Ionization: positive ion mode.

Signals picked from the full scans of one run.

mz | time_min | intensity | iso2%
177.956 | 2.71 | 5.8e3 | -
486.588 | 2.72 | 1.3e4 | -
486.415 | 2.72 | 6.8e3 | -
668.850 | 2.72 | 5.9e3 | -
512.011 | 2.72 | 5.5e3 | -
573.307 | 2.72 | 2.6e4 | -
516.308 | 2.72 | 1.4e4 | -
364.185 | 2.72 | 9.9e3 | -
583.899 | 2.72 | 7.9e3 | -
272.933 | 2.72 | 7.2e3 | -
546.293 | 2.72 | 6.8e3 | -
457.270 | 2.72 | 6.7e3 | -
698.879 | 2.72 | 5.3e3 | -
578.801 | 2.73 | 2.6e4 | -
524.611 | 2.73 | 1.3e4 | -
457.788 | 2.73 | 8.5e3 | -
553.290 | 2.73 | 8.4e3 | -
737.390 | 2.73 | 2.3e4 | -
622.799 | 2.73 | 2.1e4 | -
591.810 | 2.73 | 1.7e4 | -
585.268 | 2.73 | 1.7e4 | -
504.581 | 2.73 | 1.4e4 | -
927.333 | 2.73 | 6.4e3 | -
470.716 | 2.73 | 6.1e3 | -
349.957 | 2.73 | 5.9e3 | -
428.192 | 2.73 | 5.8e3 | -
378.695 | 2.73 | 5.7e3 | -
407.525 | 2.74 | 8.2e3 | -
386.167 | 2.74 | 7.6e3 | -
556.288 | 2.74 | 6.2e3 | -
670.845 | 2.74 | 2.7e4 | -
460.214 | 2.74 | 1.7e4 | -
600.373 | 2.74 | 9.4e3 | -
413.880 | 2.74 | 8.3e3 | -
339.696 | 2.74 | 7.4e3 | -
741.263 | 2.74 | 6.6e3 | -
345.415 | 2.74 | 6.5e3 | -
689.809 | 2.74 | 5.6e3 | -
304.793 | 2.74 | 5.5e3 | -
400.583 | 2.75 | 1.9e4 | -
456.688 | 2.75 | 1.8e4 | -
538.781 | 2.75 | 1.7e4 | -
874.415 | 2.75 | 1.6e4 | -
538.533 | 2.75 | 1.5e4 | -
703.312 | 2.75 | 1.4e4 | -
672.349 | 2.75 | 1.4e4 | -
390.109 | 2.75 | 9.9e3 | -
614.273 | 2.75 | 7.9e3 | -
488.681 | 2.75 | 7.8e3 | -
725.294 | 2.75 | 7.6e3 | -
363.145 | 2.75 | 7.3e3 | -
461.214 | 2.75 | 7.1e3 | -
437.710 | 2.75 | 5.9e3 | -
447.266 | 2.75 | 5.4e3 | -
448.698 | 2.75 | 5.2e3 | -
365.866 | 2.75 | 2.4e4 | -
548.290 | 2.75 | 2.1e4 | -
415.253 | 2.75 | 1.5e4 | -
441.267 | 2.75 | 1.1e4 | -
524.201 | 2.75 | 1.1e4 | -
505.237 | 2.75 | 5.8e3 | -
582.311 | 2.75 | 5.2e3 | -
263.138 | 2.76 | 4.1e4 | -
437.235 | 2.76 | 4.0e4 | -
514.803 | 2.76 | 3.6e4 | -
418.554 | 2.76 | 2.3e4 | -
627.327 | 2.76 | 1.2e4 | -
530.038 | 2.76 | 7.0e3 | -
232.927 | 2.76 | 6.2e3 | -
525.870 | 2.76 | 3.2e4 | -
657.082 | 2.76 | 2.0e4 | -
525.666 | 2.76 | 1.9e4 | -
342.206 | 2.76 | 1.4e4 | -
656.828 | 2.76 | 1.3e4 | -
255.945 | 2.76 | 1.2e4 | -
343.128 | 2.76 | 9.4e3 | -
450.659 | 2.76 | 7.3e3 | -
627.821 | 2.76 | 6.5e3 | -
392.742 | 2.76 | 6.4e3 | -
526.070 | 2.77 | 2.6e4 | -
536.794 | 2.77 | 2.5e4 | -
425.714 | 2.77 | 1.5e4 | -
507.937 | 2.77 | 1.2e4 | -
545.291 | 2.77 | 7.8e3 | -
456.486 | 2.77 | 7.4e3 | -
381.456 | 2.77 | 7.4e3 | -
680.360 | 2.77 | 7.3e3 | -
594.304 | 2.77 | 6.2e3 | -
413.685 | 2.77 | 6.1e3 | -
544.628 | 2.78 | 2.0e4 | -
233.165 | 2.78 | 2.0e4 | -
536.532 | 2.78 | 1.7e4 | -
416.199 | 2.78 | 1.7e4 | -
793.443 | 2.78 | 1.6e4 | -
277.805 | 2.78 | 1.1e4 | -
456.234 | 2.78 | 9.5e3 | -
356.684 | 2.78 | 9.4e3 | -
492.648 | 2.78 | 6.9e3 | -
231.907 | 2.78 | 6.5e3 | -
715.044 | 2.78 | 6.3e3 | -
